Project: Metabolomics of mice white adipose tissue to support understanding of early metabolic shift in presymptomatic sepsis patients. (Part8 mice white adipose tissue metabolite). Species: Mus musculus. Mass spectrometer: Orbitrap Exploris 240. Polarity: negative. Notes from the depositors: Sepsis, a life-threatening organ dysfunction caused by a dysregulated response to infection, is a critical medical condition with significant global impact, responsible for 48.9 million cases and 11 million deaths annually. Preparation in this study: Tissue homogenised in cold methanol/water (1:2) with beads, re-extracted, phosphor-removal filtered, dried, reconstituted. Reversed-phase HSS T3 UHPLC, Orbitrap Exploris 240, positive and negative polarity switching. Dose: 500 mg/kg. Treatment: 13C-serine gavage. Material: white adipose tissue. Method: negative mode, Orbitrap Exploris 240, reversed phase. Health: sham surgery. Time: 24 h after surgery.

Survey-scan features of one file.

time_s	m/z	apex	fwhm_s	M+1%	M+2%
399	378.169	8.6e4	6	-	-
399	438.127	8.0e4	3	-	-
399	368.142	7.3e4	3	-	-
399	427.256	5.1e4	3	-	-
400	485.223	2.7e5	5	24	-
400	334.124	1.5e5	3	-	-
400	440.202	1.5e5	3	-	-
400	159.066	1.3e5	4	-	-
400	430.181	1.3e5	3	-	-
400	314.209	1.2e5	5	-	-
400	472.278	9.5e4	3	-	-
400	357.178	7.9e4	2	-	-
400	446.208	7.8e4	3	-	-
400	350.185	7.4e4	3	-	-
400	414.236	6.9e4	8	-	-
400	380.230	5.7e4	5	-	-
400	112.988	5.6e4	2	-	-
400	241.119	2.5e5	3	-	-
400	429.236	2.1e5	3	16	-
400	695.361	1.8e5	3	77	-
400	360.214	1.1e5	4	-	-
400	435.226	1.1e5	3	-	-
400	743.374	1.1e5	5	-	-
400	406.198	1.1e5	3	-	-
400	443.252	1.0e5	3	-	-
400	320.162	9.8e4	3	-	-
400	326.172	8.2e4	3	-	-
400	428.201	6.1e4	3	-	-
400	355.111	5.3e4	4	-	-
400	672.341	5.2e4	5	-	-
401	408.178	2.4e5	3	-	-
401	586.268	2.1e5	3	-	-
401	211.018	1.1e5	3	-	-
401	615.410	9.9e4	4	-	-
401	342.088	7.8e4	3	-	-
401	368.036	7.0e4	2	-	-
401	411.084	5.6e4	3	-	-
402	487.198	3.9e5	3	-	-
402	357.164	2.6e5	3	-	-
402	394.199	2.5e5	3	-	-
402	343.096	2.1e5	3	-	-
402	261.124	1.8e5	3	-	-
402	343.199	1.6e5	3	-	-
402	311.159	1.5e5	3	-	-
402	709.911	1.3e5	3	-	-
402	405.251	1.1e5	5	-	-
402	333.068	1.1e5	3	-	-
402	487.109	1.1e5	3	-	-
402	643.314	8.8e4	3	-	-
402	741.416	8.8e4	3	-	-
402	279.148	8.7e4	3	-	-
402	173.082	8.5e4	3	-	-
402	384.100	7.6e4	3	-	-
402	379.146	7.5e4	3	-	-
402	414.215	6.5e4	3	-	-
402	477.236	6.2e4	3	-	-
402	227.038	5.6e4	4	-	-
402	485.274	5.4e4	3	-	-
402	414.166	5.3e4	5	-	-
402	369.044	5.2e4	3	-	-
402	444.196	3.1e5	3	-	-
402	791.906	2.8e5	3	95	-
402	358.181	2.1e5	3	-	-
402	378.203	1.6e5	5	-	-
402	513.305	1.3e5	3	-	-
402	444.161	1.2e5	3	-	-
402	440.035	1.1e5	3	-	-
402	409.091	9.8e4	3	-	-
402	366.144	8.6e4	3	-	-
402	373.115	7.1e4	3	-	-
402	436.111	6.7e4	3	-	-
403	549.268	1.6e5	3	-	-
403	463.257	9.2e4	3	-	-
403	521.335	8.7e4	2	-	-
403	478.181	7.7e4	5	-	-
404	415.220	2.4e5	3	-	-
404	392.183	1.8e5	3	-	-
404	440.252	9.9e4	5	-	-
404	502.289	9.2e4	3	-	-
404	616.283	7.6e4	3	-	-
404	655.380	5.5e4	2	-	-
404	371.230	4.0e5	3	17	-
404	364.188	3.1e5	6	27	-
404	341.935	2.1e5	5	19	-
404	121.029	2.1e5	3	-	-
404	529.213	1.3e5	3	-	-
404	357.011	1.3e5	7	-	-
404	377.183	1.0e5	3	-	-
404	331.907	1.0e5	3	-	-
404	419.230	9.1e4	2	-	-
404	278.995	9.1e4	6	-	-
404	518.335	8.6e4	3	-	-
404	226.007	7.8e4	7	-	-
404	227.005	7.5e4	5	-	-
404	797.415	7.4e4	3	40	-
404	243.018	7.2e4	3	-	-
404	571.292	6.7e4	3	-	-
404	461.089	6.6e4	3	-	-
405	565.177	3.9e5	3	27	-
405	497.189	2.8e5	3	25	-
405	514.180	2.2e5	3	-	-
405	516.268	1.8e5	3	-	-
405	401.241	1.7e5	3	-	-
405	259.130	1.7e5	3	-	-
405	403.200	1.6e5	5	-	-
405	464.165	1.5e5	3	-	-
405	510.167	1.1e5	3	-	-
405	486.258	1.1e5	6	25	-
405	492.197	9.5e4	4	-	-
405	374.222	7.9e4	3	-	-
405	384.250	7.4e4	3	-	-
405	452.238	7.0e4	3	-	-
405	424.209	6.1e4	4	-	-
406	243.135	3.3e5	3	-	-
406	207.012	1.7e5	3	-	-
406	582.305	1.5e5	3	30	-
406	589.300	1.3e5	3	-	-
406	517.194	1.1e5	5	-	-
406	625.277	9.7e4	3	-	-
406	729.347	9.2e4	3	51	-
406	320.162	8.7e4	3	-	-
406	703.291	8.3e4	3	-	-
406	389.185	7.8e4	5	-	-
406	413.241	7.7e4	5	-	-
406	652.296	7.0e4	3	65	-
406	478.212	7.0e4	3	-	-
406	412.168	6.3e4	3	-	-
406	490.185	5.8e4	3	-	-
406	158.082	5.8e4	7	-	-
406	574.216	5.2e4	3	-	-
406	412.050	3.1e5	3	-	-
406	391.149	2.4e5	3	-	-
406	634.321	1.9e5	3	-	-
406	521.182	1.9e5	5	34	-
406	377.081	1.5e5	3	-	-
406	345.143	1.5e5	3	-	-
406	612.339	8.2e4	3	-	-
406	504.319	7.7e4	3	-	-
406	656.365	7.5e4	3	-	-
406	386.230	7.3e4	2	-	-
406	421.209	5.5e4	3	-	-
406	439.177	5.4e4	3	-	-
406	418.084	5.3e4	2	-	-
407	372.214	2.3e5	3	-	-
407	677.425	1.8e5	3	38	-
407	433.257	1.3e5	3	-	-
407	360.193	1.2e5	5	-	-
407	363.159	1.1e5	3	-	-
407	431.231	1.0e5	4	-	-
407	725.457	5.2e4	3	-	-
407	769.458	5.1e4	3	-	-
408	344.219	3.9e5	3	18	-
408	399.261	3.5e5	3	19	-
408	159.066	1.4e5	4	-	-
408	528.317	1.2e5	3	-	-
408	435.088	1.1e5	3	-	-
408	692.374	1.1e5	5	44	-
408	115.076	9.1e4	4	-	-
408	168.989	8.0e4	3	-	-
408	780.888	6.7e4	3	-	-
408	478.246	6.1e4	3	-	-
408	486.294	3.6e5	3	28	-
408	462.257	2.8e5	3	-	-
408	390.171	1.8e5	3	-	-
408	428.165	1.6e5	3	-	-
408	458.212	1.3e5	3	20	-
408	476.252	1.1e5	3	-	-
408	429.236	9.5e4	3	-	-
408	632.342	8.4e4	3	-	-
408	519.208	7.7e4	3	-	-
408	458.244	7.3e4	3	-	-
408	506.212	6.0e4	3	-	-
408	179.035	6.0e4	3	-	-
408	535.202	5.5e4	3	-	-
409	499.289	2.5e5	3	-	-
409	392.219	2.5e5	4	-	-
409	689.863	2.2e5	3	78	-
409	364.201	2.0e5	3	-	-
409	391.220	1.5e5	3	-	-
409	378.167	1.3e5	3	-	-
409	748.388	1.2e5	3	96	-
409	362.175	1.2e5	3	-	-
409	374.212	8.6e4	3	-	-
409	366.198	7.4e4	3	-	-
410	504.189	3.1e5	3	30	-
410	493.230	1.7e5	3	37	-
410	458.262	1.1e5	3	-	-
410	501.197	1.0e5	2	-	-
410	387.205	9.3e4	3	-	-
410	577.248	6.6e4	3	-	-
410	705.372	6.3e4	3	-	-
410	428.202	3.4e5	3	-	-
410	415.256	2.8e5	3	24	-
410	606.388	2.2e5	3	39	-
410	405.251	1.1e5	3	-	-
410	350.185	9.7e4	3	-	-
410	529.249	9.6e4	5	-	-
410	444.197	9.3e4	3	-	-
410	377.204	7.3e4	2	-	-
410	589.215	6.9e4	3	-	-
